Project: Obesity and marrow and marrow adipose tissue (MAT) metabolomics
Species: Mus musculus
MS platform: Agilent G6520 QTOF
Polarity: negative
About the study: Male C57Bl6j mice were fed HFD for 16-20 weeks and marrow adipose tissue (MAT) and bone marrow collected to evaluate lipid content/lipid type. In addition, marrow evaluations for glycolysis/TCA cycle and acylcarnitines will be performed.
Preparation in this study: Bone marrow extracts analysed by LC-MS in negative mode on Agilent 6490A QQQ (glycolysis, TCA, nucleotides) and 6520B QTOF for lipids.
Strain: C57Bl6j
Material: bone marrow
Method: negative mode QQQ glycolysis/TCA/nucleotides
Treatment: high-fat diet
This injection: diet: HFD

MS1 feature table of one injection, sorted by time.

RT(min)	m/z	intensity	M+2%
8.38	508.856	2.2e3	-
8.38	510.936	2.0e3	-
8.38	729.719	1.9e3	-
8.38	1162.535	1.8e3	-
8.38	680.955	1.8e3	-
8.38	551.028	1.7e3	-
8.38	1029.598	1.6e3	-
8.38	786.830	1.5e3	-
8.38	800.745	1.4e3	-
8.38	620.811	1.4e3	-
8.38	1140.551	1.4e3	-
8.38	1101.579	1.4e3	-
8.38	764.733	1.4e3	-
8.38	1026.616	1.3e3	-
8.40	550.948	2.9e3	-
8.40	580.904	2.8e3	-
8.40	494.905	2.7e3	-
8.40	518.862	2.0e3	-
8.40	854.690	1.6e3	-
8.40	534.894	1.6e3	-
8.40	624.828	1.6e3	-
8.40	954.618	1.6e3	-
8.40	904.621	1.3e3	-
8.41	574.908	3.6e3	-
8.41	580.823	2.4e3	-
8.41	1158.545	1.7e3	-
8.41	950.621	1.7e3	-
8.41	976.621	1.6e3	-
8.41	1120.576	1.5e3	-
8.41	514.799	1.5e3	-
8.41	1032.601	1.5e3	-
8.41	972.621	1.5e3	-
8.41	974.646	1.4e3	-
8.41	1064.606	1.4e3	-
8.41	740.702	1.4e3	-
8.41	744.909	1.3e3	-
8.41	919.638	1.3e3	-
8.41	956.654	1.2e3	-
8.43	646.872	2.6e3	-
8.43	840.708	2.1e3	-
8.43	1112.558	1.7e3	-
8.43	948.611	1.6e3	-
8.43	404.973	1.4e3	-
8.43	701.718	1.3e3	-
8.43	552.944	1.3e3	-
8.45	680.788	1.8e3	-
8.45	322.969	1.8e3	-
8.45	451.983	1.8e3	-
8.45	1004.630	1.7e3	-
8.45	576.814	1.5e3	-
8.45	752.837	1.5e3	-
8.45	1176.578	1.5e3	-
8.45	1148.568	1.4e3	-
8.45	550.784	1.3e3	-
8.45	1190.546	1.3e3	-
8.45	1118.554	1.2e3	-
8.45	353.949	1.2e3	-
8.45	678.715	1.2e3	-
8.46	532.902	3.7e3	-
8.46	622.805	3.3e3	-
8.46	264.928	2.8e3	-
8.46	1186.550	1.7e3	-
8.46	1040.606	1.7e3	-
8.46	1020.610	1.7e3	-
8.46	802.722	1.6e3	-
8.46	1005.595	1.5e3	-
8.48	450.897	5.7e3	-
8.48	598.955	4.6e3	-
8.48	1000.605	3.9e3	-
8.48	598.866	3.2e3	-
8.48	1047.609	1.8e3	-
8.48	1049.601	1.7e3	-
8.48	114.056	1.6e3	-
8.48	948.626	1.6e3	-
8.48	1160.544	1.5e3	-
8.48	1168.558	1.4e3	-
8.48	871.648	1.3e3	-
8.50	412.901	2.9e3	-
8.50	247.986	2.2e3	-
8.50	912.659	1.7e3	-
8.50	898.688	1.4e3	-
8.50	813.687	1.3e3	-
8.50	682.780	1.2e3	-
8.51	1024.613	2.2e3	-
8.51	835.683	2.0e3	-
8.51	832.686	1.9e3	-
8.51	1072.597	1.7e3	-
8.51	1184.542	1.5e3	-
8.51	404.891	1.4e3	-
8.51	863.671	1.4e3	-
8.51	910.669	1.4e3	-
8.53	622.755	3.7e3	-
8.53	662.762	3.6e3	-
8.53	810.715	2.5e3	-
8.53	1156.544	2.2e3	-
8.53	888.656	2.1e3	-
8.53	994.618	1.9e3	-
8.53	759.691	1.8e3	-
8.53	1036.634	1.8e3	-
8.53	781.708	1.7e3	-
8.53	1019.612	1.7e3	-
8.53	783.705	1.6e3	-
8.53	1144.572	1.5e3	-
8.53	1083.576	1.3e3	-
8.55	506.835	5.3e3	-
8.55	628.831	3.0e3	-
8.55	876.669	2.6e3	-
8.55	1070.638	1.9e3	-
8.55	1162.543	1.9e3	-
8.55	831.681	1.9e3	-
8.55	808.682	1.7e3	-
8.55	1155.560	1.7e3	-
8.55	984.634	1.6e3	-
8.55	238.967	1.3e3	-
8.56	540.912	5.2e3	-
8.56	834.688	4.4e3	-
8.56	652.796	3.3e3	-
8.56	942.642	2.9e3	-
8.56	604.862	2.8e3	-
8.56	811.683	2.1e3	-
8.56	916.671	2.0e3	-
8.56	1077.583	1.8e3	-
8.56	1158.548	1.8e3	-
8.56	704.831	1.7e3	-
8.56	817.674	1.7e3	-
8.56	783.695	1.6e3	-
8.56	686.866	1.6e3	-
8.56	1125.573	1.6e3	-
8.56	878.670	1.6e3	-
8.56	700.730	1.5e3	-
8.56	1081.576	1.5e3	-
8.56	753.729	1.5e3	-
8.56	724.738	1.3e3	-
8.56	898.675	1.3e3	-
8.56	1016.618	1.3e3	-
8.56	1006.618	1.3e3	-
8.58	1048.606	5.1e3	-
8.58	498.902	4.5e3	-
8.58	864.705	3.7e3	-
8.58	1028.637	3.7e3	-
8.58	770.709	2.6e3	-
8.58	982.632	2.6e3	-
8.58	1086.603	2.4e3	-
8.58	1042.605	1.8e3	-
8.58	749.716	1.6e3	-
8.58	825.716	1.6e3	-
8.58	943.630	1.5e3	-
8.58	803.697	1.5e3	-
8.60	718.763	5.7e3	-
8.60	930.691	5.5e3	-
8.60	816.715	5.4e3	-
8.60	1154.567	4.4e3	-
8.60	662.750	3.5e3	-
8.60	970.653	2.2e3	-
8.60	1136.593	1.7e3	-
8.60	435.955	1.7e3	-
8.60	965.645	1.4e3	-
8.60	907.674	1.4e3	-
8.60	1196.543	1.4e3	-
8.60	961.639	1.4e3	-
8.60	1071.608	1.4e3	-
8.61	516.865	5.6e3	-
8.61	540.830	5.4e3	-
8.61	416.902	4.8e3	-
8.61	564.872	4.1e3	-
8.61	440.863	4.1e3	-
8.61	768.715	3.3e3	-
8.61	566.790	2.3e3	-
8.61	772.718	1.8e3	-
8.61	534.819	1.8e3	-
8.61	1090.584	1.7e3	-
8.61	895.648	1.4e3	-
8.61	789.683	1.4e3	-
8.61	585.345	1.4e3	-
8.61	303.234	1.3e3	-
8.61	1074.584	1.3e3	-
8.61	780.691	1.2e3	-
8.63	546.828	5.0e3	-
8.63	498.823	4.9e3	-
8.63	164.979	3.6e3	-
8.63	646.794	3.5e3	-
8.63	980.638	3.3e3	-
8.63	1106.572	3.1e3	58
8.63	522.867	2.9e3	-
8.63	712.750	2.8e3	-
8.63	720.733	2.8e3	-
8.63	752.753	2.6e3	-
8.63	624.763	2.4e3	-
8.63	859.683	2.2e3	-
8.63	1194.556	1.9e3	-
8.63	838.668	1.8e3	-
8.63	1128.594	1.6e3	-
8.63	800.756	1.5e3	-
8.63	1098.577	1.4e3	-
8.63	991.630	1.3e3	-
8.65	564.795	5.2e3	-
8.65	482.873	5.0e3	-
8.65	604.788	4.5e3	-
8.65	836.675	4.1e3	-
8.65	670.762	3.8e3	-
8.65	922.669	3.3e3	-
8.65	884.670	3.2e3	-
8.65	860.686	2.4e3	-
8.65	807.684	2.1e3	-
8.65	782.699	2.0e3	-
8.65	924.660	2.0e3	-
8.65	694.799	2.0e3	-
8.65	923.633	1.9e3	-
8.65	1014.629	1.8e3	-
8.65	1088.600	1.8e3	-
8.65	1135.571	1.7e3	-
8.65	1004.629	1.7e3	-
8.65	914.647	1.7e3	-
8.65	896.637	1.6e3	-
8.65	919.631	1.6e3	-
8.65	719.747	1.5e3	-
8.65	1166.540	1.5e3	-
8.65	1016.609	1.4e3	-
8.65	1066.613	1.3e3	-
8.66	400.870	6.1e3	-
8.66	1046.614	5.9e3	-
8.66	776.729	4.3e3	-
8.66	758.744	4.0e3	-
8.66	882.694	3.7e3	-
8.66	786.686	2.7e3	-
8.66	818.710	2.6e3	-
8.66	840.707	2.3e3	-
8.66	436.865	2.2e3	-
8.66	964.672	2.2e3	-
8.66	1058.571	2.2e3	-
8.66	994.623	2.1e3	-
8.66	500.822	2.0e3	-
8.66	1100.583	1.9e3	86
8.66	893.646	1.9e3	-
8.66	883.681	1.8e3	-
8.66	1096.585	1.8e3	-
8.66	792.759	1.7e3	-
8.66	1076.593	1.7e3	-
8.66	728.877	1.6e3	-
8.66	895.632	1.6e3	-
8.66	931.676	1.6e3	-
8.66	476.860	1.5e3	-
8.66	899.624	1.4e3	-
8.66	754.729	1.3e3	-
8.66	723.742	1.3e3	-
8.66	1116.559	1.3e3	-
8.66	656.910	1.2e3	-
8.66	878.681	1.2e3	-
8.68	458.829	6.1e3	-
8.68	1152.577	4.7e3	-
8.68	858.721	3.3e3	-
8.68	1134.596	2.9e3	-
8.68	670.833	2.7e3	-
8.68	556.857	2.5e3	-
8.68	988.657	2.3e3	-
8.68	1038.611	2.1e3	-
8.68	1022.633	2.1e3	-
8.68	1023.612	2.1e3	-
8.68	938.648	1.9e3	-
8.68	966.639	1.8e3	-
8.68	538.843	1.6e3	-
8.68	456.839	1.5e3	-
8.68	668.769	1.5e3	-
8.68	1140.555	1.4e3	-
8.68	1064.609	1.3e3	-
8.68	1146.575	1.3e3	-
8.70	588.837	3.9e3	-
8.70	932.653	2.4e3	-
8.70	812.686	2.4e3	-
8.70	802.706	2.2e3	-
8.70	1188.538	2.0e3	-
8.70	1044.598	1.8e3	-
8.70	1182.553	1.6e3	-
8.70	383.116	1.6e3	-
8.70	1179.553	1.4e3	-
8.70	239.116	1.4e3	-
8.70	1124.582	1.4e3	-
8.70	1120.597	1.3e3	-
8.70	993.633	1.2e3	-
8.70	648.801	1.2e3	-
8.71	830.680	2.3e3	-
8.71	1164.534	2.2e3	-
8.71	869.647	1.8e3	-
8.71	1088.587	1.7e3	-
8.71	806.696	1.7e3	-
8.71	913.645	1.7e3	-
8.71	801.707	1.5e3	-
8.71	863.673	1.5e3	-
8.71	822.699	1.3e3	-
8.73	474.860	4.1e3	-
8.73	622.824	3.4e3	-
8.73	894.640	3.1e3	-
8.73	1104.578	2.9e3	-
8.73	990.627	2.5e3	-
8.73	946.660	2.0e3	-
8.73	777.711	1.8e3	-
8.73	779.700	1.7e3	-
8.73	906.695	1.6e3	-
8.73	1043.610	1.6e3	-
8.73	813.675	1.5e3	-
8.73	790.684	1.5e3	-
8.73	1176.576	1.4e3	-
8.73	774.726	1.4e3	-
8.73	656.857	1.3e3	-
8.73	928.625	1.3e3	-
8.74	940.654	2.9e3	-
8.74	566.790	2.4e3	-
8.74	606.791	2.1e3	-
8.74	841.659	2.0e3	-
8.74	1050.596	2.0e3	97
8.74	936.645	1.9e3	-
8.74	722.707	1.9e3	-
8.74	1072.602	1.7e3	-
8.74	861.664	1.6e3	-
8.74	855.683	1.6e3	-
8.74	885.664	1.5e3	-
8.74	435.953	1.4e3	-
8.74	822.684	1.4e3	-
8.76	728.723	5.1e3	-
8.76	662.759	3.6e3	-
8.76	672.758	1.8e3	-
8.76	996.616	1.8e3	-
8.76	562.807	1.8e3	-
8.76	789.672	1.4e3	-
8.76	1120.582	1.3e3	-
8.76	1180.554	1.3e3	-
8.76	156.964	1.3e3	-
8.78	434.867	6.2e3	-
8.78	998.611	3.6e3	-
8.78	778.708	3.4e3	-
8.78	826.698	2.0e3	-
8.78	1029.602	1.5e3	-
8.78	119.034	1.5e3	-
8.78	839.670	1.4e3	-
8.78	871.652	1.3e3	-
8.78	878.667	1.3e3	-
8.79	598.790	2.7e3	-
8.79	460.829	2.5e3	-
8.79	826.682	2.5e3	-
8.79	1192.563	2.3e3	-
8.79	680.781	1.9e3	-
8.79	917.649	1.7e3	-
8.79	850.704	1.6e3	-
8.79	937.646	1.6e3	-
8.79	1108.575	1.6e3	-
8.79	1110.572	1.6e3	-
8.79	1146.562	1.4e3	-
8.79	353.950	1.3e3	-
8.81	934.634	2.3e3	-
8.81	1102.580	2.2e3	-
8.81	1030.622	2.0e3	-
8.81	686.823	1.7e3	-
8.81	1076.589	1.6e3	-
8.81	948.618	1.6e3	-
8.81	700.733	1.4e3	-
8.81	1062.601	1.4e3	-
8.81	1129.575	1.4e3	-
8.81	550.781	1.4e3	-
8.81	801.713	1.3e3	-
8.81	861.676	1.3e3	-
8.81	1071.614	1.3e3	-
8.83	207.070	3.6e3	-
8.83	370.893	2.3e3	-
8.83	890.649	2.2e3	-
8.83	748.721	1.5e3	-
8.83	1135.560	1.4e3	-
8.83	1144.566	1.3e3	-
8.83	962.635	1.3e3	-
8.84	1178.560	1.7e3	-
8.84	1042.595	1.5e3	-
8.84	974.625	1.5e3	-
8.84	757.704	1.4e3	-
8.84	1068.605	1.2e3	-
8.86	788.679	3.2e3	-
8.86	837.664	1.8e3	-
8.86	971.625	1.7e3	-
8.86	974.639	1.5e3	-
8.86	1080.594	1.4e3	-
8.86	847.641	1.4e3	-
8.86	947.635	1.4e3	-
8.86	731.705	1.4e3	-
8.88	996.606	1.6e3	-
8.88	810.721	1.6e3	-
8.88	576.809	1.5e3	-
8.88	732.703	1.5e3	-
8.88	912.651	1.5e3	-
8.88	1026.602	1.5e3	-
8.88	1014.615	1.4e3	-
8.88	753.723	1.4e3	-
8.88	1090.590	1.3e3	-
8.89	469.026	2.7e3	-
8.89	484.895	1.7e3	-
8.89	1049.596	1.7e3	-
8.89	1060.581	1.6e3	-
8.89	896.651	1.5e3	-
8.89	1053.587	1.5e3	-
8.89	644.805	1.4e3	-
8.89	662.901	1.4e3	-
8.89	1044.611	1.3e3	-
8.89	1138.569	1.2e3	-
